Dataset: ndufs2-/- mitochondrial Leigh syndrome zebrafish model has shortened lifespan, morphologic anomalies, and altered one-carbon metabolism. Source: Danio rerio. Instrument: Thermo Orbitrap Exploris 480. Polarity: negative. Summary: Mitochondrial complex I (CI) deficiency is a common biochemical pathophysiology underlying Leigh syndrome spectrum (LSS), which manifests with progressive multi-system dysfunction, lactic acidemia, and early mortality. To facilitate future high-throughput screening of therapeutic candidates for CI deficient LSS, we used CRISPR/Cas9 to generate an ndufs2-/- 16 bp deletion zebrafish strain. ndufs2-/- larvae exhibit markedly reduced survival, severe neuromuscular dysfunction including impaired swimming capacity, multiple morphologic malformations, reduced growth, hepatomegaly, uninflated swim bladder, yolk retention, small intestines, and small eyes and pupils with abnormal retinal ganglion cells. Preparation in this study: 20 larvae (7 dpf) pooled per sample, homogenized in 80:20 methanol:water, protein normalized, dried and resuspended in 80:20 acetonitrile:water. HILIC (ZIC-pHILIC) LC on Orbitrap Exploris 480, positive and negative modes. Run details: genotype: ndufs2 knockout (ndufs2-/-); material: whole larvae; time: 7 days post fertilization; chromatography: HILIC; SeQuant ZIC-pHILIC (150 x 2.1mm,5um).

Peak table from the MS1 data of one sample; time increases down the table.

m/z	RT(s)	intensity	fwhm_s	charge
535.237	95	9.5e5	6	-
403.234	95	9.0e5	10	-
517.285	95	8.6e5	7	-
309.625	95	8.1e5	9	-
478.295	95	8.0e5	17	-
296.120	95	7.2e5	9	-
462.257	95	6.9e5	11	-
552.331	95	6.9e5	11	-
466.295	95	6.6e5	17	-
432.207	95	6.5e5	10	-
437.268	95	6.0e5	10	-
163.077	95	6.0e5	9	-
320.118	95	5.7e5	14	-
508.342	95	5.4e5	21	-
409.237	95	5.1e5	9	-
450.258	95	5.1e5	9	-
155.072	95	4.0e5	14	-
745.571	95	3.4e5	26	-
545.280	97	2.1e6	13	1
201.114	97	1.9e6	7	-
519.203	97	1.9e6	7	1
571.290	97	1.9e6	7	-
619.290	97	1.8e6	7	-
568.269	97	1.5e6	11	1
189.114	97	1.5e6	9	-
248.580	97	1.5e6	10	-
277.156	97	1.4e6	6	-
351.185	97	1.3e6	7	-
254.080	97	1.2e6	7	-
375.203	97	1.2e6	6	-
617.274	97	1.2e6	9	-
1151.707	97	1.2e6	11	-
299.187	97	1.0e6	7	-
406.191	97	9.2e5	9	-
216.088	97	8.8e5	7	-
397.187	97	8.8e5	9	-
229.109	97	8.1e5	11	-
184.002	97	7.5e5	7	-
415.148	97	7.5e5	6	-
257.140	97	6.5e5	16	-
